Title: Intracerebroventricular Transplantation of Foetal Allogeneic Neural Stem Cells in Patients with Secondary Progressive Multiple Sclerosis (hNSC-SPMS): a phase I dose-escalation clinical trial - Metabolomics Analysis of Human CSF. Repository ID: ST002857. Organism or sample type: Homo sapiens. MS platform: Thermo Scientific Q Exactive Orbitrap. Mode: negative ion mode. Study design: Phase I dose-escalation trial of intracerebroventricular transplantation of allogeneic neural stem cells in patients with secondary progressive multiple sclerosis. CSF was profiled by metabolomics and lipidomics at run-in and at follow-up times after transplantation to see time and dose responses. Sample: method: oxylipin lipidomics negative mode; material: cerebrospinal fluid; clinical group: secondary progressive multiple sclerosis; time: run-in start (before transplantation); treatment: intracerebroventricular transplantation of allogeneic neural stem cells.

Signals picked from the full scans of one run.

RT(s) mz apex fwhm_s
242 474.9631 2.8e4 3
242 153.0577 2.5e4 3
242 379.2686 2.3e4 21
243 451.0225 1.0e5 2
243 680.0760 8.1e4 2
243 391.2697 5.4e4 2
243 226.9866 3.5e4 2
243 415.3260 3.4e4 3
243 455.9852 3.2e4 3
243 457.9683 3.0e4 3
243 239.1649 3.0e4 10
243 187.9410 2.1e4 14
243 427.0321 2.1e4 4
243 313.6573 1.2e5 3
243 435.2960 9.0e4 2
243 297.5801 7.4e4 2
243 458.0009 5.6e4 4
243 525.0408 4.3e4 2
243 273.1705 2.2e4 2
243 380.2807 6.7e4 3
243 201.1490 5.0e4 3
243 296.5174 4.2e4 2
243 391.2847 2.6e4 1
243 389.2548 2.2e4 7
244 437.2904 2.8e4 2
244 430.3170 2.7e4 9
244 743.3446 2.2e4 3
244 495.0487 2.9e5 2
244 481.3647 4.4e4 1
244 485.0197 4.2e4 2
244 551.1475 2.7e4 20
244 449.0431 1.8e5 2
244 541.0363 2.9e4 1
245 210.0715 4.6e4 3
245 385.0811 3.2e4 3
245 500.0901 2.2e4 11
245 283.1376 2.2e4 4
246 345.1682 2.1e4 2
246 277.1808 9.9e4 2
246 371.2440 6.4e4 2
